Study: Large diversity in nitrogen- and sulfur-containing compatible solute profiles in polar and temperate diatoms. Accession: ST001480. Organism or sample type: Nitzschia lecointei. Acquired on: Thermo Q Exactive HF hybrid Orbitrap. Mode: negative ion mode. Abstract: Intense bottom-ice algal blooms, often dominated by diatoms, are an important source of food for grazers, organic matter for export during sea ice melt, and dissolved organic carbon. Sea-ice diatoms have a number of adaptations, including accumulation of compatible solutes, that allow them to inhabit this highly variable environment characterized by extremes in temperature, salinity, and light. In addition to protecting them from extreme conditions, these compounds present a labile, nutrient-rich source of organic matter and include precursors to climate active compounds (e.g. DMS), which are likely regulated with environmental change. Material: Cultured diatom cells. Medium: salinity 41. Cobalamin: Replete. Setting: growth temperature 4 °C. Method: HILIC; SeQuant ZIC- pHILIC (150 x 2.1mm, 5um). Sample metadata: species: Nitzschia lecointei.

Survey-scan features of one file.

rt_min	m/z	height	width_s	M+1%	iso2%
13.36	119.024	1.3e5	5	-	-
13.38	60.979	2.3e5	11	-	-
13.38	426.023	1.1e5	6	-	-
13.39	65.997	3.4e5	12	-	-
13.39	96.008	2.7e5	8	-	-
13.39	97.040	1.9e5	10	-	-
13.39	184.063	1.0e5	7	-	-
13.41	330.190	3.4e5	12	-	-
13.41	604.316	2.8e5	10	-	-
13.41	144.056	2.5e5	8	-	-
13.45	101.060	2.0e5	27	-	-
13.45	87.044	1.6e5	18	-	-
13.45	114.055	1.3e5	12	-	-
13.45	430.206	1.3e5	7	-	-
13.47	429.222	6.4e5	13	-	-
13.47	60.973	1.6e5	8	-	-
13.48	172.957	1.8e5	8	-	-
13.50	260.137	3.1e5	9	-	-
13.50	296.056	2.0e5	7	-	-
13.50	194.905	2.0e5	9	-	-
13.50	421.113	1.4e5	5	-	-
13.50	146.045	1.2e5	9	-	-
13.50	163.024	9.1e4	6	-	-
13.51	288.132	3.3e5	11	-	-
13.51	118.998	1.6e5	15	-	-
13.53	399.131	3.8e5	10	-	-
13.53	400.115	1.7e5	8	-	-
13.54	136.051	6.8e5	12	-	-
13.54	163.062	6.4e5	10	-	-
13.54	122.035	5.5e5	10	-	-
13.54	110.035	4.0e5	4	-	-
13.54	86.024	3.8e5	5	-	-
13.54	497.099	3.6e5	7	-	-
13.54	177.078	2.9e5	11	-	-
13.54	138.970	2.8e5	13	-	-
13.54	125.035	2.1e5	9	-	-
13.54	191.019	1.4e5	12	-	-
13.56	66.009	4.9e5	9	-	-
13.56	111.055	3.6e5	10	-	-
13.56	138.066	3.0e5	18	-	-
13.56	96.056	1.5e5	8	-	-
13.56	84.019	1.1e5	9	-	-
13.57	226.054	2.3e5	14	-	-
13.57	238.891	1.3e5	7	-	-
13.59	60.978	2.5e5	11	-	-
13.59	112.984	1.4e5	9	-	-
13.59	595.066	1.2e5	9	-	-
13.59	571.333	1.2e5	9	-	-
13.61	82.029	6.8e5	7	-	-
13.61	134.035	6.8e5	4	-	-
13.61	171.067	6.8e5	4	-	-
13.61	159.067	5.9e5	7	-	-
13.61	81.045	5.6e5	7	-	-
13.61	123.055	5.5e5	7	-	-
13.61	150.066	5.2e5	7	-	-
13.61	90.009	5.1e5	7	-	-
13.61	133.051	4.5e5	11	-	-
13.61	147.067	4.4e5	11	-	-
13.61	95.024	4.1e5	7	-	-
13.61	144.056	3.8e5	7	-	-
13.61	186.078	3.8e5	7	-	-
13.61	189.078	3.7e5	7	-	-
13.61	175.062	3.6e5	7	-	-
13.61	65.997	3.4e5	9	-	-
13.61	162.067	3.4e5	51	-	-
13.61	93.008	3.3e5	8	-	-
13.61	121.040	3.3e5	8	-	-
13.61	172.062	3.3e5	8	-	-
13.61	146.072	3.2e5	9	-	-
13.61	187.062	3.2e5	8	-	-
13.61	97.040	2.8e5	9	-	-
13.61	149.046	2.8e5	10	-	-
13.61	173.083	2.5e5	8	-	-
13.61	173.046	2.3e5	12	-	-
13.61	216.089	2.2e5	8	-	-
13.61	190.073	2.0e5	21	-	-
13.61	133.040	2.0e5	8	-	-
13.61	116.024	1.9e5	11	-	-
13.61	119.024	1.9e5	7	-	-
13.61	134.071	1.8e5	18	-	-
13.61	191.093	1.8e5	12	-	-
13.61	94.029	1.7e5	10	-	-
13.61	160.051	1.6e5	8	-	-
13.61	135.055	1.5e5	9	-	-
13.61	137.035	1.4e5	10	-	-
13.61	69.008	1.2e5	8	-	-
13.61	225.090	1.2e5	8	-	-
13.62	367.036	2.6e5	10	-	-
13.62	450.792	1.6e5	7	-	-
13.62	143.107	1.5e5	12	-	-
13.64	61.005	3.0e5	27	-	-
13.64	336.859	2.6e5	8	-	-
13.64	97.979	2.2e5	5	-	-
13.65	82.040	6.3e5	6	-	-
13.65	259.023	4.0e5	11	-	-
13.65	108.019	4.0e5	9	-	-
13.65	124.051	3.6e5	11	-	-
13.65	238.945	3.6e5	7	-	-
13.65	99.019	2.6e5	12	-	-
13.65	67.029	2.3e5	8	-	-
13.65	198.078	2.2e5	10	-	-
13.65	275.089	2.0e5	4	-	-
13.65	184.062	1.3e5	8	-	-
13.65	161.083	1.3e5	9	-	-
13.67	142.972	4.1e5	7	-	-
13.67	259.840	3.0e5	14	-	-
13.68	61.017	2.5e5	9	-	-
13.73	385.115	7.0e5	11	-	-
13.75	96.870	5.3e5	18	-	-
13.75	198.927	4.8e5	16	-	-
13.76	97.047	4.0e5	21	-	-
13.78	227.534	5.3e5	11	-	-
13.78	61.027	4.6e5	34	-	-
13.79	96.888	6.6e5	16	-	-
13.79	96.933	4.3e5	10	-	-
13.79	60.957	4.1e5	41	-	-
13.81	198.919	6.9e5	15	-	-
13.81	218.905	5.6e5	19	-	-
13.81	195.630	2.9e5	7	-	-
13.81	505.857	2.4e5	7	-	-
13.84	390.863	2.6e5	8	-	-
13.85	95.951	6.0e5	19	-	-
13.85	194.228	3.6e5	6	-	-
13.87	314.877	6.2e5	21	-	-
13.87	96.985	4.6e5	17	-	-
13.87	255.233	4.0e5	83	-	-
13.89	227.538	6.7e5	21	-	-
13.89	254.894	4.5e5	27	-	-
13.89	178.912	3.2e5	10	-	-
13.93	232.874	6.3e5	24	-	-
13.93	283.265	3.3e5	123	-	-
13.95	128.034	4.7e5	31	-	-
13.95	249.977	4.3e5	119	-	-
13.96	236.884	6.1e5	15	-	-
13.96	60.947	4.1e5	12	-	-
13.96	61.036	3.5e5	11	-	-
14.00	60.979	3.7e5	7	-	-
14.00	210.059	1.6e5	24	-	-
14.01	76.969	4.9e5	140	-	-
14.03	259.840	2.4e5	13	-	-
14.04	337.907	2.6e5	9	-	-
14.04	94.029	1.9e5	11	-	-
14.06	196.885	3.8e5	19	-	-
14.07	183.067	1.4e5	8	-	-
14.09	220.939	3.3e5	9	-	-
14.09	60.978	2.6e5	13	-	-
14.09	84.008	1.8e5	23	-	-
14.11	65.997	5.5e5	9	-	-
14.11	93.008	3.8e5	9	-	-
14.11	160.051	2.7e5	11	-	-
14.11	215.074	2.6e5	21	-	-
14.11	190.073	2.3e5	8	-	-
14.11	119.024	2.0e5	7	-	-
14.11	202.073	1.9e5	7	-	-
14.11	173.083	1.9e5	10	-	-
14.11	96.056	1.7e5	7	-	-
14.11	115.039	1.6e5	12	-	-
14.12	275.089	3.2e5	12	-	-
14.12	60.979	2.7e5	41	-	-
14.14	138.066	3.5e5	7	-	-
14.15	95.024	6.2e5	7	-	-
14.15	130.040	5.9e5	15	-	-
14.15	133.051	5.8e5	8	-	-
14.15	107.043	5.4e5	15	-	-
14.15	147.067	5.3e5	4	-	-
14.15	111.055	5.0e5	9	-	-
14.15	97.040	4.9e5	5	-	-
14.15	157.051	4.9e5	11	-	-
14.15	124.051	4.8e5	10	-	-
14.15	175.062	4.7e5	7	-	-
14.15	108.019	4.7e5	6	-	-
14.15	110.035	4.3e5	10	-	-
14.15	121.040	3.6e5	11	-	-
14.15	99.019	3.3e5	9	-	-
14.15	149.046	3.2e5	10	-	-
14.15	134.071	3.1e5	8	-	-
14.15	172.062	2.9e5	6	-	-
14.15	113.035	2.8e5	7	-	-
14.15	173.046	2.7e5	11	-	-
14.15	259.023	2.6e5	37	-	-
14.15	187.062	2.1e5	9	-	-
14.15	161.082	1.4e5	5	-	-
14.17	150.066	6.1e5	8	-	-
14.17	118.040	5.1e5	4	-	-
14.19	336.859	4.3e5	12	-	-
14.19	261.073	3.5e5	18	-	-
14.19	214.081	2.5e5	21	-	-
14.20	114.935	2.4e5	28	-	-
14.20	73.028	1.8e5	17	-	-
14.20	118.998	1.8e5	42	-	-
14.20	91.021	1.4e5	38	-	-
14.22	450.792	2.6e5	12	-	-
14.22	306.998	1.7e5	13	-	-
14.22	117.018	1.5e5	14	-	-
14.23	87.019	1.3e5	13	-	-
14.23	78.958	1.0e5	8	-	-
14.25	87.008	3.7e5	27	-	-
14.25	288.988	3.6e5	8	-	-
14.25	61.004	3.2e5	13	-	-
14.25	61.009	1.4e5	9	-	-
